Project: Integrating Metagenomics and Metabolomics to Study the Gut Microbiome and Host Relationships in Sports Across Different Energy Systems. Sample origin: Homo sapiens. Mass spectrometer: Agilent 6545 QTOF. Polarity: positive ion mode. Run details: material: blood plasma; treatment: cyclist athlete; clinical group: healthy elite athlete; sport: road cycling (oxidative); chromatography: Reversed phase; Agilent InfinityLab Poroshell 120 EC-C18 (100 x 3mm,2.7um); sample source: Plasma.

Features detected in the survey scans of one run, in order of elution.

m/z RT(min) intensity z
549.412 17.04 3.4e3 -
696.616 17.04 2.5e3 -
898.316 17.04 2.4e3 -
868.515 17.04 2.4e3 -
849.775 17.04 2.1e3 -
838.672 17.04 2.1e3 -
756.669 17.04 2.0e3 -
883.976 17.04 1.9e3 -
856.717 17.04 1.7e3 -
177.055 17.06 7.9e3 -
908.508 17.06 7.6e3 1
565.404 17.06 7.4e3 -
672.527 17.06 3.8e3 -
271.319 17.06 3.1e3 -
149.059 17.06 3.0e3 -
279.094 17.06 2.6e3 -
336.326 17.06 2.3e3 -
876.801 17.06 2.1e3 -
121.072 17.06 2.0e3 -
133.101 17.06 1.9e3 -
633.452 17.07 8.4e3 -
435.350 17.07 7.4e3 -
564.397 17.07 6.6e3 -
612.516 17.07 6.3e3 1
391.357 17.07 5.7e3 -
405.374 17.07 5.6e3 -
1014.767 17.07 3.5e3 -
221.084 17.07 3.1e3 -
279.250 17.07 2.2e3 -
212.237 17.07 1.6e3 -
557.413 17.09 1.8e3 -
129.018 17.09 1.7e3 -
295.108 17.11 8.3e3 -
631.165 17.11 7.5e3 -
667.186 17.11 6.6e3 -
255.113 17.11 6.0e3 -
605.235 17.11 5.3e3 -
619.196 17.11 4.4e3 -
271.144 17.11 4.1e3 -
253.097 17.11 3.8e3 -
577.127 17.11 3.5e3 -
716.555 17.11 3.3e3 -
606.244 17.12 3.6e3 -
637.160 17.12 3.5e3 -
591.431 17.12 2.8e3 -
1015.770 17.12 2.4e3 -
123.117 17.12 1.8e3 -
898.985 17.12 1.8e3 -
816.701 17.12 1.6e3 -
297.243 17.14 4.0e3 -
489.418 17.14 3.4e3 -
383.332 17.14 2.8e3 -
277.217 17.14 2.4e3 -
462.416 17.16 7.0e3 -
445.389 17.16 6.0e3 -
352.358 17.16 3.2e3 -
511.399 17.16 2.5e3 -
372.102 17.16 2.3e3 -
97.101 17.16 1.9e3 -
790.690 17.16 1.9e3 -
708.542 17.16 1.6e3 -
798.601 17.17 7.0e3 -
505.426 17.17 6.9e3 -
523.437 17.17 6.2e3 -
817.595 17.17 5.9e3 -
711.542 17.17 5.9e3 1
553.484 17.17 4.7e3 -
778.576 17.17 3.4e3 1
751.570 17.17 3.0e3 -
828.607 17.17 2.7e3 -
578.128 17.17 2.7e3 -
800.551 17.17 2.4e3 -
699.597 17.17 2.2e3 -
890.501 17.17 2.1e3 -
840.591 17.17 2.0e3 -
728.523 17.17 2.0e3 -
102.091 17.17 1.8e3 -
556.442 17.17 1.8e3 -
741.558 17.17 1.7e3 -
776.608 17.17 1.6e3 -
777.579 17.17 1.6e3 -
887.531 17.17 1.6e3 -
559.519 17.17 1.4e3 -
694.636 17.19 8.4e3 1
789.562 17.19 7.0e3 -
565.404 17.19 4.3e3 -
592.493 17.19 2.9e3 -
898.650 17.19 2.8e3 -
753.562 17.19 2.6e3 -
725.556 17.19 2.6e3 -
849.559 17.19 2.3e3 -
748.614 17.19 2.3e3 -
927.667 17.19 2.0e3 -
576.502 17.19 2.0e3 -
835.665 17.19 1.8e3 -
933.511 17.19 1.8e3 -
798.630 17.21 5.5e3 1
860.614 17.21 2.9e3 -
824.648 17.21 2.4e3 -
407.335 17.21 2.1e3 -
706.586 17.21 1.9e3 -
898.464 17.22 2.7e3 -
868.515 17.22 2.0e3 -
850.608 17.22 1.8e3 -
537.536 17.24 5.1e3 -
1074.307 17.26 3.2e3 -
1072.309 17.26 2.8e3 -
924.480 17.26 1.6e3 -
883.496 17.27 5.9e3 -
866.499 17.27 2.9e3 -
664.625 17.27 2.3e3 -
854.657 17.29 2.2e3 -
913.662 17.29 1.9e3 -
496.420 17.29 1.8e3 -
1054.295 17.29 1.6e3 1
538.538 17.30 2.3e3 -
823.602 17.30 2.0e3 -
1075.306 17.30 1.9e3 -
533.455 17.30 1.8e3 -
563.500 17.30 1.5e3 -
777.234 17.32 7.6e3 -
778.231 17.32 7.4e3 1
563.468 17.32 5.4e3 1
864.487 17.32 5.0e3 -
889.807 17.32 3.4e3 -
561.487 17.32 2.9e3 1
867.501 17.32 1.4e3 -
854.575 17.34 6.4e3 -
121.040 17.34 5.5e3 -
338.377 17.34 3.1e3 -
897.982 17.34 2.1e3 -
883.307 17.34 1.8e3 3
568.429 17.35 4.8e3 -
279.160 17.35 4.2e3 -
93.034 17.35 3.9e3 -
610.504 17.35 3.1e3 -
1073.309 17.35 2.9e3 -
402.359 17.35 2.5e3 -
854.625 17.35 2.3e3 -
740.526 17.35 2.1e3 -
752.520 17.35 1.8e3 -
592.465 17.35 1.6e3 -
855.660 17.35 1.6e3 -
587.457 17.35 1.5e3 -
868.966 17.35 1.5e3 -
803.546 17.35 1.3e3 -
435.349 17.37 6.8e3 -
728.555 17.37 2.8e3 -
773.652 17.37 2.5e3 -
393.321 17.37 1.7e3 -
458.348 17.37 1.5e3 -
155.070 17.39 2.2e3 -
830.611 17.39 1.8e3 -
825.654 17.39 1.6e3 -
1056.296 17.39 1.4e3 -
371.317 17.40 5.9e3 -
101.060 17.40 5.4e3 -
993.256 17.40 4.0e3 -
516.425 17.40 3.9e3 -
111.044 17.40 3.8e3 -
855.578 17.40 3.5e3 -
393.299 17.40 3.3e3 -
840.635 17.40 2.0e3 -
865.654 17.40 1.7e3 -
781.670 17.40 1.4e3 -
923.467 17.40 1.4e3 -
601.480 17.40 1.3e3 -
778.540 17.42 8.6e3 1
674.507 17.42 3.3e3 -
728.573 17.42 2.7e3 -
970.741 17.42 2.1e3 -
862.786 17.42 2.0e3 -
842.617 17.42 1.9e3 -
584.477 17.42 1.8e3 -
540.444 17.42 1.7e3 -
369.429 17.42 1.6e3 -
548.524 17.44 6.5e3 -
601.528 17.44 2.9e3 -
721.587 17.44 2.8e3 -
912.657 17.44 2.1e3 3
212.237 17.44 2.0e3 -
227.202 17.44 1.8e3 -
312.327 17.45 5.1e3 -
865.490 17.45 3.5e3 -
1015.268 17.45 3.3e3 -
925.273 17.45 2.2e3 1
924.273 17.45 2.2e3 -
210.185 17.45 1.5e3 -
850.669 17.45 1.5e3 -
767.696 17.45 1.4e3 -
906.490 17.47 8.2e3 -
586.453 17.47 3.5e3 -
778.577 17.47 2.8e3 -
774.639 17.47 2.4e3 -
814.573 17.47 2.3e3 -
799.636 17.47 2.3e3 -
589.446 17.47 1.9e3 -
793.055 17.47 1.8e3 -
818.225 17.49 2.9e3 -
791.625 17.49 2.8e3 -
298.365 17.49 2.7e3 -
751.549 17.49 2.5e3 -
922.466 17.49 2.4e3 -
629.380 17.50 2.6e3 -
283.264 17.50 2.0e3 -
801.685 17.50 1.4e3 -
616.464 17.50 1.4e3 -
121.101 17.52 4.7e3 -
819.226 17.52 2.6e3 -
71.086 17.52 2.2e3 -
699.596 17.52 2.1e3 -
531.410 17.52 1.7e3 -
109.101 17.54 7.9e3 -
184.170 17.54 7.8e3 -
142.123 17.54 7.4e3 -
776.233 17.54 7.4e3 1
69.070 17.54 7.3e3 -
100.076 17.54 7.1e3 -
296.296 17.54 7.1e3 -
170.154 17.54 6.7e3 -
149.035 17.54 5.7e3 -
431.353 17.54 5.4e3 1
135.117 17.54 5.3e3 -
515.414 17.54 5.2e3 -
888.803 17.54 4.8e3 -
107.086 17.54 4.4e3 -
1000.791 17.54 4.3e3 1
149.133 17.54 4.1e3 -
111.117 17.54 3.8e3 -
123.117 17.54 3.7e3 -
537.396 17.54 3.7e3 -
95.085 17.54 3.7e3 -
685.438 17.54 3.6e3 -
139.112 17.54 3.4e3 -
848.771 17.54 3.2e3 -
149.057 17.54 2.8e3 -
532.441 17.54 2.7e3 -
97.065 17.54 2.6e3 -
153.128 17.54 2.6e3 -
111.080 17.54 2.5e3 -
83.086 17.54 2.5e3 -
850.785 17.54 2.4e3 1
656.508 17.54 2.4e3 -
822.755 17.54 2.3e3 1
447.347 17.54 2.2e3 -
824.770 17.54 2.0e3 -
767.684 17.54 1.8e3 -
533.453 17.54 1.7e3 -
631.486 17.54 1.6e3 -
333.335 17.55 4.5e3 -
591.460 17.55 3.0e3 -
599.464 17.55 2.9e3 1
265.253 17.55 2.0e3 -
399.252 17.55 1.7e3 -
628.376 17.57 4.6e3 -
898.650 17.57 2.0e3 -
846.639 17.57 1.9e3 -
755.659 17.57 1.9e3 -
716.521 17.57 1.6e3 -
398.342 17.59 3.3e3 -
682.636 17.59 3.1e3 -
765.562 17.59 2.7e3 -
927.667 17.59 1.8e3 -
776.607 17.59 1.7e3 -
753.577 17.59 1.7e3 -
706.540 17.60 7.7e3 -
862.511 17.60 1.5e3 -
815.576 17.60 1.5e3 -
920.455 17.62 5.1e3 -
799.605 17.62 3.9e3 -
754.574 17.62 3.0e3 -
807.069 17.62 2.6e3 -
882.539 17.62 2.0e3 -
792.672 17.62 1.7e3 -
256.300 17.62 1.6e3 -
403.241 17.64 8.2e3 -
820.583 17.64 5.7e3 -
798.632 17.64 5.2e3 -
972.466 17.64 4.9e3 1
347.177 17.64 4.0e3 -
726.539 17.64 2.0e3 -
600.466 17.64 1.8e3 -
505.426 17.64 1.6e3 -
822.598 17.65 2.9e3 -
820.225 17.65 2.3e3 -
849.555 17.65 2.0e3 -
774.656 17.65 2.0e3 -
824.648 17.67 2.0e3 -
751.574 17.67 1.9e3 -
765.552 17.67 1.9e3 -
888.512 17.67 1.4e3 -
782.062 17.67 1.4e3 -
790.619 17.68 7.8e3 -
831.572 17.68 4.8e3 -
872.541 17.68 4.7e3 -
674.506 17.68 3.0e3 -
580.502 17.68 2.6e3 -
755.543 17.68 2.0e3 -
710.544 17.68 1.9e3 -
898.466 17.68 1.6e3 -
775.549 17.68 1.5e3 -
839.635 17.70 4.0e3 -
575.503 17.70 1.6e3 -
830.624 17.70 1.3e3 -
523.136 17.72 3.2e3 -
299.062 17.72 2.8e3 -
921.457 17.72 2.7e3 -
225.043 17.72 2.5e3 -
670.470 17.72 2.1e3 -
304.318 17.72 2.1e3 -
356.071 17.72 2.0e3 -
119.086 17.72 1.5e3 -
976.495 17.72 1.5e3 -
816.590 17.73 8.4e3 -
223.064 17.73 4.7e3 -
297.083 17.73 3.2e3 -
824.619 17.73 2.5e3 -
734.618 17.73 2.4e3 -
850.661 17.73 1.9e3 -
723.539 17.73 1.9e3 -
874.553 17.73 1.9e3 -
755.577 17.73 1.7e3 -
541.123 17.73 1.4e3 -
341.018 17.75 7.0e3 1
798.610 17.75 6.9e3 -
221.084 17.75 4.6e3 -
681.493 17.75 3.5e3 -
774.631 17.75 3.2e3 -
816.642 17.75 2.7e3 -
596.499 17.75 2.2e3 -
846.641 17.75 2.2e3 -
833.650 17.75 2.1e3 -
627.535 17.75 2.1e3 -
865.526 17.75 2.0e3 -
578.488 17.75 1.9e3 -
856.716 17.75 1.8e3 -
560.476 17.75 1.7e3 -
816.702 17.75 1.4e3 -
840.589 17.75 1.3e3 -
147.066 17.77 6.3e3 -
391.285 17.77 3.8e3 -
791.630 17.77 2.8e3 -
557.095 17.77 2.6e3 -
850.563 17.77 2.3e3 -
824.652 17.77 2.1e3 1
117.091 17.77 2.0e3 -
830.617 17.77 2.0e3 -
726.551 17.77 1.9e3 -
944.472 17.77 1.8e3 -
184.088 17.78 3.1e3 -
873.544 17.78 2.9e3 -
149.059 17.78 2.8e3 -
800.615 17.78 2.7e3 1
860.614 17.78 1.5e3 -
830.568 17.80 8.5e3 -
821.584 17.80 3.3e3 -
876.569 17.80 1.7e3 -
659.482 17.82 5.9e3 2
753.566 17.82 2.9e3 -
835.664 17.82 2.4e3 -
776.578 17.82 2.2e3 -
769.723 17.82 2.1e3 -
741.558 17.82 1.9e3 -
763.647 17.82 1.6e3 -
312.327 17.83 5.5e3 -
720.556 17.83 2.7e3 -
800.671 17.83 2.7e3 1
121.064 17.83 2.6e3 -
733.603 17.83 2.4e3 -
846.538 17.83 2.4e3 -
343.016 17.83 1.8e3 -
779.586 17.83 1.7e3 -
899.647 17.83 1.7e3 -
253.253 17.85 3.4e3 -
95.086 17.85 2.5e3 -
751.563 17.85 2.3e3 -
706.581 17.85 2.1e3 -
369.385 17.85 1.8e3 -
717.562 17.85 1.8e3 -
925.494 17.85 1.6e3 -
791.620 17.87 3.6e3 -
446.122 17.87 3.3e3 -
429.089 17.87 3.2e3 -
263.238 17.87 2.6e3 -
878.474 17.87 1.8e3 -
281.248 17.88 8.4e3 -
445.121 17.88 6.5e3 -
840.631 17.88 2.5e3 -
814.555 17.88 2.4e3 -
826.560 17.88 2.4e3 -
984.422 17.88 2.3e3 -
447.119 17.88 2.2e3 -
930.492 17.88 1.8e3 -
702.214 17.90 6.3e3 -
799.540 17.90 5.5e3 -
703.215 17.90 5.3e3 -
747.598 17.90 4.4e3 -
704.213 17.90 4.2e3 1
707.543 17.90 3.9e3 -
813.043 17.90 3.6e3 1
